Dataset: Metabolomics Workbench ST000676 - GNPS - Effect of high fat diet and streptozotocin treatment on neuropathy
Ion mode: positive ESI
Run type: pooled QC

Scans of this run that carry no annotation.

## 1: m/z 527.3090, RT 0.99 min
dominant [above 33% of base peak]: 471.1301	527.3127
intermediate [8-33%]: 71.0622	492.3800	510.3828
minor [below 8%]: 268.1919	459.2723	467.1703	469.3164	474.3755

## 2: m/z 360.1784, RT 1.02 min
dominant [above 33% of base peak]: 163.0746
intermediate [8-33%]: 105.0325	343.1566	360.1834

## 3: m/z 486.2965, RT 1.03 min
dominant [above 33% of base peak]: 415.3512	433.3674	486.2953
intermediate [8-33%]: 88.1123	451.3860	469.2646	469.3785
minor [below 8%]: 397.3390	405.3750	451.3609

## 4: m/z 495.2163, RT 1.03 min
dominant [above 33% of base peak]: 495.2157
intermediate [8-33%]: 184.0738
minor [below 8%]: 125.0038	185.0764	435.1500	435.1711	437.1971	460.3482	477.2996	477.3816

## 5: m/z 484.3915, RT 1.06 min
dominant [above 33% of base peak]: 403.3573	413.3411	431.3530	449.3622	467.3727	484.3875
intermediate [8-33%]: 88.1130	327.2030
minor [below 8%]: 395.3341	421.3690

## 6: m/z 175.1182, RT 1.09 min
dominant [above 33% of base peak]: 70.0665	175.1188
intermediate [8-33%]: 60.0568	116.0706	130.0976	157.1023
minor [below 8%]: 71.0510	141.0739	142.0806	158.0889

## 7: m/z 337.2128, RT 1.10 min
dominant [above 33% of base peak]: 337.2125
intermediate [8-33%]: 59.0623	133.0650
minor [below 8%]: 105.0717	119.0863	129.0681	159.1181	187.1093	279.0883	281.1074

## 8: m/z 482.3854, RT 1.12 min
dominant [above 33% of base peak]: 184.0738	447.3464	465.3616
intermediate [8-33%]: 279.2299	401.3422	411.3255	429.3348
minor [below 8%]: 387.3304	464.3174	465.2191

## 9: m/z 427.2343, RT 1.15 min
dominant [above 33% of base peak]: 59.0629	119.0873	344.9772
intermediate [8-33%]: 88.1145	105.0245	120.0879	188.1169	199.1091	368.2676	410.2049

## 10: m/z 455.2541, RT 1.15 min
dominant [above 33% of base peak]: 59.0632	455.2562
minor [below 8%]: 419.3602	420.3210

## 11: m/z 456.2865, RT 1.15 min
dominant [above 33% of base peak]: 456.2876
intermediate [8-33%]: 156.1376
minor [below 8%]: 59.0633	88.1143	263.1451	279.2339	385.3163	403.3249	421.3282	439.3392

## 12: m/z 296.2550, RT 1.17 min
dominant [above 33% of base peak]: 149.0235
intermediate [8-33%]: 205.0857	279.1606

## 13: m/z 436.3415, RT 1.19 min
dominant [above 33% of base peak]: 383.2941	401.3119	419.3130	436.3449
intermediate [8-33%]: 377.1294	383.3085	401.2890
minor [below 8%]: 173.1276	251.1736	261.0412

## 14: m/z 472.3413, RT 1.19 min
dominant [above 33% of base peak]: 455.2431	472.3434
intermediate [8-33%]: 119.0859	279.1209	391.3582	395.3510	419.3465	455.3745
minor [below 8%]: 401.3314	437.3611

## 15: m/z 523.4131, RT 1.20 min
dominant [above 33% of base peak]: 184.0704	185.0762	186.0733	505.3263	505.4018	523.4092
intermediate [8-33%]: 59.0619	187.0779	459.3902	506.2513

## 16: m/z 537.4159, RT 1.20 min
dominant [above 33% of base peak]: 519.4092	537.4175
intermediate [8-33%]: 389.3426	393.0833	403.3499	501.3943	502.4080	520.2286	520.2539	520.4093

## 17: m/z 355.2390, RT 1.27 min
dominant [above 33% of base peak]: 59.0628	355.2352
intermediate [8-33%]: 157.0947	243.0484	299.1322	320.2674
minor [below 8%]: 119.0889

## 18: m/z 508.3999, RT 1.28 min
dominant [above 33% of base peak]: 184.0733	377.2686	455.3556	473.3599	491.3834
intermediate [8-33%]: 223.1668	235.1642	341.2642	427.3594	491.3578

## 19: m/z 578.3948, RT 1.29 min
dominant [above 33% of base peak]: 520.3402
intermediate [8-33%]: 184.0728	578.3929
minor [below 8%]: 502.3314

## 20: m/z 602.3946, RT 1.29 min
dominant [above 33% of base peak]: 544.3412
intermediate [8-33%]: 184.0724	602.3879
minor [below 8%]: 526.3322

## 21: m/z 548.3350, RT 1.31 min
dominant [above 33% of base peak]: 548.3384
intermediate [8-33%]: 184.0728	505.2307
minor [below 8%]: 475.1326	487.2163	531.2032

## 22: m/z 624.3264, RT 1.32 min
dominant [above 33% of base peak]: 461.2043	483.2487	542.3231	624.3218
intermediate [8-33%]: 564.3015
minor [below 8%]: 503.1768	503.1945	507.2549	564.2271	607.4534

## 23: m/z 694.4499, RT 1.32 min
dominant [above 33% of base peak]: 520.3392	694.4512
intermediate [8-33%]: 579.5345
minor [below 8%]: 184.0727	502.3275

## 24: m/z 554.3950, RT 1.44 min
dominant [above 33% of base peak]: 184.0729	496.3409
intermediate [8-33%]: 554.3957

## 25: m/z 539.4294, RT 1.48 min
dominant [above 33% of base peak]: 503.4119	521.4233	539.4340
intermediate [8-33%]: 379.2878	391.3584	485.4001	486.4101	504.4137	522.4335
minor [below 8%]: 468.4018

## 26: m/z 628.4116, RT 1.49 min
dominant [above 33% of base peak]: 570.3600
intermediate [8-33%]: 184.0705	552.3526
minor [below 8%]: 496.3428	593.4791	611.4895

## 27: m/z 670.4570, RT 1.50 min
dominant [above 33% of base peak]: 496.3399	670.4530
intermediate [8-33%]: 184.0734
minor [below 8%]: 478.3312

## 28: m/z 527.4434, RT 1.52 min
dominant [above 33% of base peak]: 104.1089	184.0744	319.1920	467.2574	469.3421	497.7816	509.2903	510.3309	519.3125	527.4476

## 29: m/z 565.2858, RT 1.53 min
dominant [above 33% of base peak]: 119.0854	414.2091	548.2656	548.2982
intermediate [8-33%]: 104.1098	279.1324	413.1976	428.1704	534.7814	535.2809

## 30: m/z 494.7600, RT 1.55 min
dominant [above 33% of base peak]: 184.0728	458.3700	477.4003	478.3401
intermediate [8-33%]: 458.3972	478.3121

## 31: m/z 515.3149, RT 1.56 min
dominant [above 33% of base peak]: 515.3152
intermediate [8-33%]: 478.3337
minor [below 8%]: 104.1076	162.9479	240.1003	313.2752	431.1823	475.2109	478.2635	485.7738

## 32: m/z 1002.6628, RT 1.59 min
dominant [above 33% of base peak]: 1002.6588
intermediate [8-33%]: 991.6800
minor [below 8%]: 496.3402	518.3203	534.2894

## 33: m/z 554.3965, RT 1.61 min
dominant [above 33% of base peak]: 496.3410
intermediate [8-33%]: 184.0725	554.3942
minor [below 8%]: 478.3302

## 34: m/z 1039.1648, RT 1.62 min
dominant [above 33% of base peak]: 518.3231	1014.6600	1039.1687
intermediate [8-33%]: 459.2426	519.3322	544.3144	544.3420	568.3374	1013.6703
minor [below 8%]: 1014.6301

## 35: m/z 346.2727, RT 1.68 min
dominant [above 33% of base peak]: 346.2757
intermediate [8-33%]: 98.9843	214.0551	252.9990	284.0215	302.0236	329.0087	329.0875
minor [below 8%]: 176.9876	242.0142

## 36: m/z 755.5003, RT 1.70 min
dominant [above 33% of base peak]: 496.3422	518.3222	519.3265	755.4969
intermediate [8-33%]: 459.2615	497.3440	518.3472
minor [below 8%]: 184.0694	459.2397	522.3499

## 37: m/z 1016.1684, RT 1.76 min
dominant [above 33% of base peak]: 1016.1661
intermediate [8-33%]: 522.3498
minor [below 8%]: 184.0725	496.3338	497.3356	510.3536	519.3362	523.3677	544.3505	545.3356

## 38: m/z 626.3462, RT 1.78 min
dominant [above 33% of base peak]: 544.3389	626.3479
intermediate [8-33%]: 463.2145	485.2683	566.3159	591.4473	609.4664
minor [below 8%]: 104.1096	463.2392	485.2500

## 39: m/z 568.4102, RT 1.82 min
dominant [above 33% of base peak]: 510.3532
intermediate [8-33%]: 184.0726	568.4078

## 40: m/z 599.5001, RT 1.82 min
dominant [above 33% of base peak]: 599.4991
intermediate [8-33%]: 59.0622	319.1953
minor [below 8%]: 219.1788	526.2709	526.2950	544.3260	581.4568	582.3574	582.4647

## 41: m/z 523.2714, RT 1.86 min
dominant [above 33% of base peak]: 184.0732	505.3495
intermediate [8-33%]: 104.1068	185.0756
minor [below 8%]: 105.1093	124.9985	340.2960	521.6941	523.2638

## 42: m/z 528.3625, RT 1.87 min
dominant [above 33% of base peak]: 528.3646
intermediate [8-33%]: 469.2872	487.2007
minor [below 8%]: 104.1080	161.0163	328.2041	339.2780	425.2568	493.3805	511.4016

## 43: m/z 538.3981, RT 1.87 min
dominant [above 33% of base peak]: 480.3485	521.4222
intermediate [8-33%]: 485.3946	503.4106	532.3386
minor [below 8%]: 259.0229	405.3664	465.1903	467.3907	521.2505

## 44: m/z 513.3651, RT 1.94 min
dominant [above 33% of base peak]: 457.1527	513.3632
minor [below 8%]: 184.0721	185.0773	186.0787	495.3504	496.3996

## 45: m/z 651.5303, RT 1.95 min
dominant [above 33% of base peak]: 651.5294
intermediate [8-33%]: 595.2560
minor [below 8%]: 59.0634	163.1153	184.0762	219.1721	522.3587	539.1849	591.3096	595.2235

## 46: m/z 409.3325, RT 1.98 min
dominant [above 33% of base peak]: 409.3353
intermediate [8-33%]: 165.0953	177.0876
minor [below 8%]: 137.0594	163.0728	205.1233	265.1790	279.0336	293.2155	391.3312

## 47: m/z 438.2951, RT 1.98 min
dominant [above 33% of base peak]: 239.1495	438.2981
intermediate [8-33%]: 266.2846	284.2954	420.2893	421.3548
minor [below 8%]: 89.0617	133.0863	319.2030	364.2611

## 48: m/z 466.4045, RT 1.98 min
dominant [above 33% of base peak]: 403.3604	413.3457	431.3544	449.3643
intermediate [8-33%]: 389.3465	395.3397
minor [below 8%]: 279.2376	299.2438	305.2542	405.3724

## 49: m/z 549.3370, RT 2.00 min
dominant [above 33% of base peak]: 532.2800
intermediate [8-33%]: 119.0858	184.0736	490.2400	531.3643
minor [below 8%]: 120.0889	377.0923	398.2078	489.2242

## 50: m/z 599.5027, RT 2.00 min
dominant [above 33% of base peak]: 510.3571	599.5018
intermediate [8-33%]: 219.1753	319.1939	470.2295	512.3539	526.2988
minor [below 8%]: 184.0689	581.5209	597.5145

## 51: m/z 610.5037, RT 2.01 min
dominant [above 33% of base peak]: 557.4583	575.4706	593.4784
intermediate [8-33%]: 279.2318
minor [below 8%]: 389.3466	403.3607	435.3484	461.3756	510.3565	548.2968

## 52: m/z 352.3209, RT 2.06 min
dominant [above 33% of base peak]: 352.3257
intermediate [8-33%]: 74.0971	279.0997	335.2873	335.3050
minor [below 8%]: 55.0565	57.0771	123.0870	149.0291	307.3035

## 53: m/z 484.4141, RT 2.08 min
dominant [above 33% of base peak]: 484.4098
intermediate [8-33%]: 283.1759	284.1793	285.1784	467.3844
minor [below 8%]: 89.0613	133.0871	177.1127	431.3522	449.3579

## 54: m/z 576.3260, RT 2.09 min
dominant [above 33% of base peak]: 576.3279
intermediate [8-33%]: 88.1133	119.0856	531.2741
minor [below 8%]: 133.0639	263.1288	307.1146	397.2023	411.1814

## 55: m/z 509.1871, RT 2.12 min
dominant [above 33% of base peak]: 509.1830
intermediate [8-33%]: 104.1081	223.0504	453.1162	492.2316
minor [below 8%]: 184.0709	321.0244	380.0885	436.1558	492.2483

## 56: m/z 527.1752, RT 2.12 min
dominant [above 33% of base peak]: 510.1915	527.1757
intermediate [8-33%]: 327.2039	454.1256	471.1134
minor [below 8%]: 223.0539	328.2027	453.1086	509.1803	510.4156

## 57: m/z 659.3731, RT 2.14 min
dominant [above 33% of base peak]: 129.1023
intermediate [8-33%]: 87.0564	553.2668	599.2986
minor [below 8%]: 127.1045	128.0995	553.2518

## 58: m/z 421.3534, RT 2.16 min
dominant [above 33% of base peak]: 239.1454	361.1497
intermediate [8-33%]: 89.0631	133.0833	151.0942	300.9755	320.2071	326.0311

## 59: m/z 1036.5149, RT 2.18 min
dominant [above 33% of base peak]: 531.2748	548.3002	1036.5168
minor [below 8%]: 397.2007

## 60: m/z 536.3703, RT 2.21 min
dominant [above 33% of base peak]: 536.3724
intermediate [8-33%]: 184.0744	501.3913	519.3983
minor [below 8%]: 104.1050	280.2321	476.3067	483.4084	495.2219	518.3602

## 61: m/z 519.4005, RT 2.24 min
dominant [above 33% of base peak]: 519.4008
intermediate [8-33%]: 460.2490
minor [below 8%]: 104.1057	459.2117	459.2386	460.2778	501.3827	501.4071	502.3917	517.7205

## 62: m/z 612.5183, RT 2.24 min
dominant [above 33% of base peak]: 559.4757	577.4833	595.4979
intermediate [8-33%]: 279.2305	391.3594	405.3701	435.3506	552.4398	612.5198
minor [below 8%]: 541.4677

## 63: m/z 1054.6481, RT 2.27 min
dominant [above 33% of base peak]: 524.3694
minor [below 8%]: 184.0717	546.3517

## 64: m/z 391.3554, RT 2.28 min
dominant [above 33% of base peak]: 149.0223	391.3560
intermediate [8-33%]: 59.0626	167.0343	279.1602
minor [below 8%]: 113.1298

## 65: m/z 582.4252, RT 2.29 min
dominant [above 33% of base peak]: 524.3717
intermediate [8-33%]: 184.0722	582.4230
minor [below 8%]: 506.3618

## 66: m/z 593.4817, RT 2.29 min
dominant [above 33% of base peak]: 593.4739
intermediate [8-33%]: 557.4628	558.4600	575.4532
minor [below 8%]: 295.1911	552.4270	558.4424	575.4722	576.4791	576.5114

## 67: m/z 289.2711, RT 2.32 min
dominant [above 33% of base peak]: 107.0704	254.2302
intermediate [8-33%]: 146.9136	187.1163	191.1801	212.1316	229.1388	236.2091

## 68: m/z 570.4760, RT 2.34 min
dominant [above 33% of base peak]: 570.4711
intermediate [8-33%]: 311.2932
minor [below 8%]: 215.1267	371.2225	371.2366	535.4662	552.4796	553.1931	553.3317	553.4064

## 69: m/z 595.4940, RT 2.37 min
dominant [above 33% of base peak]: 559.4684	577.4867	595.4989
intermediate [8-33%]: 317.1261	391.3611	405.3742	435.3430	451.3338	541.4705	578.4949

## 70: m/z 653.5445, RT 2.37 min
dominant [above 33% of base peak]: 524.3723	653.5491
intermediate [8-33%]: 525.3679
minor [below 8%]: 59.0621	184.0647	522.7071	524.3940

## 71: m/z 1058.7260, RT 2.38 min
dominant [above 33% of base peak]: 1058.7230
intermediate [8-33%]: 1047.7435
minor [below 8%]: 524.3705	525.3706	546.3530	1048.7316	1048.7642	1055.3289

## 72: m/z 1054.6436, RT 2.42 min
dominant [above 33% of base peak]: 524.3715
intermediate [8-33%]: 1054.6511

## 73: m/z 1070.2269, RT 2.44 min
dominant [above 33% of base peak]: 546.3536	1070.2260
intermediate [8-33%]: 487.2818	547.3599
minor [below 8%]: 488.2891

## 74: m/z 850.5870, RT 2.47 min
dominant [above 33% of base peak]: 546.3572	850.5944
intermediate [8-33%]: 465.2369	487.2781
minor [below 8%]: 568.3401

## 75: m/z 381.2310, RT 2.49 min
dominant [above 33% of base peak]: 321.2112
intermediate [8-33%]: 381.2364
minor [below 8%]: 322.2172

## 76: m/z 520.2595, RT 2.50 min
dominant [above 33% of base peak]: 377.0965	433.1527	503.2333	520.2626
intermediate [8-33%]: 321.0248
minor [below 8%]: 147.0219	184.0731	459.2123	503.4026

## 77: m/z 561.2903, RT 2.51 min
dominant [above 33% of base peak]: 561.2892
minor [below 8%]: 59.0626	319.2244	479.2096	501.2782	543.4783

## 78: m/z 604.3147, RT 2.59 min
dominant [above 33% of base peak]: 604.3092
intermediate [8-33%]: 487.2749	546.3809	569.3696
minor [below 8%]: 74.1009	119.0864	321.2179	322.2045	441.3274	546.3490

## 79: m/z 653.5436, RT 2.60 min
dominant [above 33% of base peak]: 581.2469	637.3069	653.5504
minor [below 8%]: 59.0641	525.1950	636.2985

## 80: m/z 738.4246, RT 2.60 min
dominant [above 33% of base peak]: 738.4204
intermediate [8-33%]: 102.1291	581.2532	637.3085
minor [below 8%]: 102.0907	337.0219	393.0852	525.1854

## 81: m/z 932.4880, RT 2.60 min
dominant [above 33% of base peak]: 637.3094	654.3330
intermediate [8-33%]: 581.2438	932.4861

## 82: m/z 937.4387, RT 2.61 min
dominant [above 33% of base peak]: 659.2894	937.4460
intermediate [8-33%]: 301.1414

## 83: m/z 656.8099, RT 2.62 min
dominant [above 33% of base peak]: 583.2485	637.3071	639.3132
intermediate [8-33%]: 581.2418	656.8118
minor [below 8%]: 527.1824	582.2438	638.3012	640.3151	654.3317

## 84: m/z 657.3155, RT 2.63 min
dominant [above 33% of base peak]: 640.3167
intermediate [8-33%]: 583.2535	584.2490	637.3079	638.3102	639.3130
minor [below 8%]: 528.1900

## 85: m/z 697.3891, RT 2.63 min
dominant [above 33% of base peak]: 637.3079
intermediate [8-33%]: 581.2448
minor [below 8%]: 525.1820

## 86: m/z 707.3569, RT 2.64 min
dominant [above 33% of base peak]: 707.3624
intermediate [8-33%]: 71.0626
minor [below 8%]: 177.1340	184.0704	647.1826

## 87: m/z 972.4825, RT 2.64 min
dominant [above 33% of base peak]: 637.3080
intermediate [8-33%]: 581.2458	654.3352	972.4839

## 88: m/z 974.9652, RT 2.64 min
dominant [above 33% of base peak]: 637.3065	659.2878	974.9636
intermediate [8-33%]: 581.2422	638.3101	654.3340
minor [below 8%]: 639.3102

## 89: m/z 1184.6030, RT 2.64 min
dominant [above 33% of base peak]: 531.2766	1184.6038
intermediate [8-33%]: 548.2988
minor [below 8%]: 397.2036	637.3068

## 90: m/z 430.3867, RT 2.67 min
dominant [above 33% of base peak]: 311.2914	430.3910
minor [below 8%]: 310.2195	349.3513	367.3687	370.2229	395.3439	395.3625

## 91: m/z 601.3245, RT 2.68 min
dominant [above 33% of base peak]: 601.3324
intermediate [8-33%]: 71.0615
minor [below 8%]: 321.2611	497.1508	583.4348	583.4638

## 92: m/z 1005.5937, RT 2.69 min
dominant [above 33% of base peak]: 369.2980	945.5146	1005.6036
minor [below 8%]: 735.2753

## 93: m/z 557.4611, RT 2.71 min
dominant [above 33% of base peak]: 557.4632
intermediate [8-33%]: 521.3663
minor [below 8%]: 133.0874	521.4245	539.4378	539.4608	555.6856

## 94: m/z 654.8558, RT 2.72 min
dominant [above 33% of base peak]: 581.2424	637.3065
intermediate [8-33%]: 525.1806	638.3099
minor [below 8%]: 337.0250	393.0877

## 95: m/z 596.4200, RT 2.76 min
dominant [above 33% of base peak]: 403.3566	561.4915	596.4201
intermediate [8-33%]: 137.0577	543.3649	543.4761	578.4863	579.5016
minor [below 8%]: 279.2301	406.3764

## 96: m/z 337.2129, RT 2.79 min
dominant [above 33% of base peak]: 59.0626

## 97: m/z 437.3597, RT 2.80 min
dominant [above 33% of base peak]: 437.3618
intermediate [8-33%]: 217.0554	261.0490	377.1303	420.2627
minor [below 8%]: 59.0629	149.0238	377.1905	402.3430	420.3612

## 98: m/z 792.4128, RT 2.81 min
dominant [above 33% of base peak]: 792.4137
intermediate [8-33%]: 177.0906	507.2456	641.3097	775.3726
minor [below 8%]: 119.0853	119.0925	447.2153	775.4040	775.4415

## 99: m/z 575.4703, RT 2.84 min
dominant [above 33% of base peak]: 557.4570	575.4679
intermediate [8-33%]: 279.1612	280.1636	433.1577
minor [below 8%]: 149.0251	389.3434	403.3533	447.3392	539.4525

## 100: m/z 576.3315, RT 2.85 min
dominant [above 33% of base peak]: 531.2778	576.3338
intermediate [8-33%]: 119.0870	558.4698
minor [below 8%]: 133.0670	263.1254	307.1156	397.1979	411.1824	434.1578

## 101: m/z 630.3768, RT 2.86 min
dominant [above 33% of base peak]: 531.2773	630.3797
minor [below 8%]: 100.1143	119.0867	133.0662	263.1265	397.1964	397.2182	411.1729	613.3431

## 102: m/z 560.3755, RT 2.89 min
dominant [above 33% of base peak]: 560.3719
intermediate [8-33%]: 501.3043
minor [below 8%]: 104.1074	477.0051

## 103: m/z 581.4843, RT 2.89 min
dominant [above 33% of base peak]: 302.1446	581.4790
intermediate [8-33%]: 302.1578	303.1568	525.1647	545.4995	563.4898
minor [below 8%]: 59.0619	303.1394

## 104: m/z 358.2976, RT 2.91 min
dominant [above 33% of base peak]: 341.0929	358.2988
intermediate [8-33%]: 256.9695	297.9911	298.2673	340.3513
minor [below 8%]: 88.1106	281.2471	316.2855	317.0226

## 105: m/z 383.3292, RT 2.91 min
dominant [above 33% of base peak]: 301.1441	383.3348
minor [below 8%]: 83.0926	323.2262

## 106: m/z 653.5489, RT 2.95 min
dominant [above 33% of base peak]: 653.5494
intermediate [8-33%]: 637.3124
minor [below 8%]: 59.0628	219.1755	451.2855	540.2645	577.4927	593.2885	609.3634	636.2916

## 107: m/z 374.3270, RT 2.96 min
dominant [above 33% of base peak]: 265.2552	339.2952	357.3048	374.3297
intermediate [8-33%]: 247.2382	283.2577
minor [below 8%]: 88.1158	111.1189	121.1016	135.1114

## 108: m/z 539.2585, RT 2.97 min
dominant [above 33% of base peak]: 539.2578
intermediate [8-33%]: 107.0488	159.0811	231.0794	483.2090	522.4197
minor [below 8%]: 175.0133	373.0935	483.1747	521.3773

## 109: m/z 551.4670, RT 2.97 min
dominant [above 33% of base peak]: 533.4402	534.2829
intermediate [8-33%]: 119.0913	405.3719	497.4481	497.4576	515.3536	515.4241	533.4614	551.4590

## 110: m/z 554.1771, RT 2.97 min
dominant [above 33% of base peak]: 355.0695	371.1005
intermediate [8-33%]: 223.0628	266.9967	281.0491	519.1484	537.1508	554.1751
minor [below 8%]: 207.0324	297.0841

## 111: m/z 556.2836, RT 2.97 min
dominant [above 33% of base peak]: 357.0721	373.0993	539.2586
intermediate [8-33%]: 159.0809	223.0622	266.9987	355.0711	371.1064	372.0994	539.1569

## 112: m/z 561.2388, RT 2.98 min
dominant [above 33% of base peak]: 525.4503

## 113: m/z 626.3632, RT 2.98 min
dominant [above 33% of base peak]: 626.3631
intermediate [8-33%]: 88.1123	433.3711
minor [below 8%]: 346.2587	433.3531	591.4259	609.3785	609.4601	609.4855	624.5288

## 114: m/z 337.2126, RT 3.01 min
dominant [above 33% of base peak]: 59.0631	337.2129
intermediate [8-33%]: 225.1507
minor [below 8%]: 225.1435

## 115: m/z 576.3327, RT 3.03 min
dominant [above 33% of base peak]: 531.2812	576.3309
intermediate [8-33%]: 119.0866	397.2147	540.4477	558.4797
minor [below 8%]: 133.0684	263.1275	280.1605	558.4058

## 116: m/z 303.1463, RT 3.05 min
dominant [above 33% of base peak]: 303.1485
intermediate [8-33%]: 220.9668
minor [below 8%]: 59.0673	155.0337	285.2974

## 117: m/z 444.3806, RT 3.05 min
dominant [above 33% of base peak]: 444.3817
intermediate [8-33%]: 59.0623	409.3923
minor [below 8%]: 185.1166	345.3600	381.3749	391.3520	409.3689	426.3596	427.3030

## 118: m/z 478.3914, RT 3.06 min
dominant [above 33% of base peak]: 88.1123	478.3845
minor [below 8%]: 355.0750	461.2738
